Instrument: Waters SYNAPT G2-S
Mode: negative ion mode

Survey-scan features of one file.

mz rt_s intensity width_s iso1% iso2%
382.974 232 1.1e4 7 11 6
309.113 232 9.3e3 7 15 -
475.001 232 9.0e3 6 18 9
183.066 232 7.1e3 7 15 -
357.083 232 6.7e3 12 22 -
274.003 233 1.5e4 9 15 5
277.039 233 9.2e3 8 13 5
347.104 233 5.2e3 9 12 -
281.032 233 3.9e3 8 - -
387.002 234 8.4e3 11 18 8
815.214 234 4.6e3 13 40 -
296.101 235 2.4e4 8 14 2
164.057 235 5.5e3 8 - -
301.057 235 5.2e3 9 17 -
258.045 235 4.2e3 9 - -
273.110 236 1.2e4 9 16 -
536.072 238 3.7e3 8 19 -
206.997 239 2.2e4 8 9 5
413.039 239 1.4e4 12 14 17
433.008 239 6.3e3 13 17 -
335.039 239 3.8e3 13 - -
293.088 239 3.4e3 12 - -
422.062 240 9.9e3 9 17 10
563.997 240 8.8e3 9 16 11
671.181 240 7.7e3 6 21 8
640.174 240 6.5e3 7 33 11
383.028 240 4.6e3 10 11 -
424.021 240 4.3e3 9 43 -
524.962 240 3.8e3 11 - -
532.991 240 3.4e3 10 - -
306.084 241 7.3e3 9 13 -
215.997 241 5.2e3 10 - -
382.053 241 4.1e3 9 - -
175.024 241 4.0e3 15 - -
289.087 241 3.8e3 14 16 -
303.073 243 1.4e4 11 14 -
428.099 243 6.2e3 8 16 -
352.114 243 4.6e3 8 - -
450.082 243 4.2e3 8 19 13
435.062 243 4.1e3 9 32 -
423.023 243 4.0e3 11 - -
276.055 245 4.0e3 9 - -
262.987 245 3.4e3 9 - -
269.034 246 2.2e4 7 - -
221.012 246 7.0e3 8 - -
279.996 247 1.4e4 8 13 11
176.968 247 4.0e3 8 - -
214.072 248 2.8e4 9 10 -
334.022 248 8.0e3 6 9 -
236.056 248 7.4e3 7 11 -
231.081 248 5.2e3 6 15 -
356.005 248 4.3e3 9 - -
241.083 249 1.8e4 6 11 -
267.074 249 1.4e4 7 10 3
288.055 249 8.6e3 8 16 -
217.017 249 5.8e3 7 - -
353.071 250 8.6e3 6 16 12
274.093 250 7.9e3 9 13 -
186.077 250 7.0e3 8 15 -
218.997 250 3.4e3 7 - -
176.986 251 1.9e4 7 7 5
243.992 251 3.3e3 7 - -
294.027 252 2.0e4 8 11 4
353.110 252 6.4e3 10 - -
371.144 252 5.3e3 7 21 -
417.133 253 7.0e3 7 - -
158.082 253 5.1e3 10 - -
130.087 253 4.6e3 8 - -
153.055 253 4.2e3 6 - -
352.962 253 3.5e3 6 - -
296.100 254 7.8e3 8 - -
481.950 254 3.8e3 8 11 21
220.065 255 2.4e4 8 9 5
340.015 255 2.1e4 8 12 12
156.066 255 5.0e3 11 - -
463.121 255 4.5e3 7 27 18
459.967 255 3.8e3 9 - -
205.017 255 3.3e3 7 - -
278.024 255 3.2e3 9 - -
218.013 256 8.2e3 6 - -
259.987 257 8.4e3 7 11 -
262.039 257 5.8e3 7 16 -
149.046 257 4.1e3 7 - -
210.026 258 7.0e3 6 - -
472.175 258 4.9e3 7 23 -
187.108 260 2.6e4 10 8 -
349.070 260 1.7e4 9 14 -
299.063 260 1.3e4 6 16 -
262.986 260 4.2e3 12 16 -
287.078 260 4.0e3 11 18 -
281.089 261 8.5e3 7 16 -
230.013 261 7.9e3 7 10 -
389.962 261 4.0e3 9 - -
148.040 261 3.5e3 7 - -
391.959 261 3.4e3 10 - -
329.088 262 7.4e3 8 - -
211.028 262 7.0e3 7 - -
208.064 264 1.1e4 6 - -
450.034 264 9.8e3 9 19 9
346.162 264 5.7e3 9 17 -
330.084 265 1.9e4 9 16 5
263.077 265 1.8e4 8 14 -
311.089 265 1.4e4 7 17 -
265.038 265 3.7e3 5 - -
468.077 265 3.2e3 11 26 -
366.978 266 5.1e3 6 - -
167.071 266 4.7e3 6 - -
281.973 266 3.2e3 7 - -
192.963 267 1.0e4 8 - -
297.059 267 9.2e3 5 - -
227.997 268 7.5e3 6 12 -
289.141 268 4.6e3 12 - -
152.035 269 1.3e4 5 10 -
366.129 269 6.9e3 6 19 -
347.092 269 4.9e3 8 - -
464.097 269 4.8e3 8 16 -
418.130 269 3.6e3 7 29 -
305.084 269 3.5e3 10 - -
193.061 270 8.8e3 7 14 -
442.115 270 6.1e3 8 17 28
313.996 270 6.1e3 8 18 -
335.092 270 5.8e3 12 18 -
350.983 270 5.7e3 5 17 -
273.109 270 5.3e3 7 14 -
253.016 270 4.2e3 5 - -
175.006 271 1.4e4 5 - -
215.038 271 8.4e3 5 - -
194.046 271 6.7e3 8 - -
265.087 271 6.1e3 5 12 -
308.078 271 4.9e3 8 17 -
218.013 271 3.3e3 5 - -
328.015 272 3.3e3 6 - -
201.022 273 8.3e3 6 9 -
343.068 273 6.0e3 9 19 -
206.049 273 5.5e3 7 - -
352.963 274 2.3e4 7 11 10
123.044 274 1.5e4 6 7 -
504.990 274 7.1e3 6 23 26
472.914 274 4.5e3 7 - -
608.967 274 4.0e3 5 - -
494.896 274 3.7e3 7 - -
303.073 276 1.9e4 9 14 -
423.023 276 5.5e3 8 - -
374.945 276 4.8e3 7 10 -
204.981 276 4.6e3 6 - -
261.008 277 2.7e4 13 10 5
432.005 277 4.4e3 5 - -
282.989 277 4.4e3 6 12 -
305.088 279 6.9e3 7 17 -
374.994 279 5.0e3 6 - -
296.100 279 4.7e3 6 - -
188.092 280 1.3e4 8 9 -
266.151 281 1.8e4 6 13 -
462.134 281 4.0e3 5 24 -
386.102 281 3.6e3 6 - -
206.979 282 1.7e4 9 9 9
371.983 282 1.1e4 9 15 7
181.050 283 8.5e3 8 11 -
402.961 283 5.2e3 8 18 -
384.947 283 4.3e3 18 19 20
166.027 283 3.5e3 8 - -
292.941 284 2.4e4 17 9 11
456.990 284 5.0e3 8 17 23
199.805 284 4.6e3 13 - -
608.875 284 4.1e3 14 21 28
510.905 284 3.8e3 15 20 22
434.875 284 3.7e3 21 - -
684.906 284 3.4e3 11 25 18
197.808 285 9.0e3 14 - -
195.811 285 6.9e3 14 - -
488.924 285 5.9e3 13 18 15
564.955 285 3.9e3 11 26 18
412.892 285 3.2e3 18 - -
284.089 287 2.0e4 7 13 -
225.088 287 8.6e3 11 17 -
548.945 288 3.8e3 9 - -
153.055 289 1.8e4 11 9 -
489.017 289 7.1e3 8 19 13
352.963 290 8.4e3 11 12 12
362.104 290 6.3e3 7 19 11
379.081 290 4.9e3 8 12 -
455.113 290 3.8e3 8 25 -
444.970 290 3.8e3 19 - -
304.014 293 1.6e4 6 12 5
284.126 293 6.2e3 6 12 -
289.141 294 3.7e3 6 19 -
183.030 295 5.3e3 11 15 -
226.072 295 4.1e3 11 11 -
406.137 296 3.3e3 14 23 -
398.114 297 4.1e3 6 14 -
344.148 298 3.5e3 5 - -
286.091 299 6.5e3 13 15 -
270.044 299 5.7e3 6 13 -
534.037 299 3.9e3 5 - -
373.210 299 3.5e3 7 25 -
414.086 300 2.8e4 5 17 7
458.006 300 8.6e3 11 15 9
320.082 300 7.9e3 5 18 -
248.997 300 6.4e3 4 - -
760.165 300 5.2e3 6 27 -
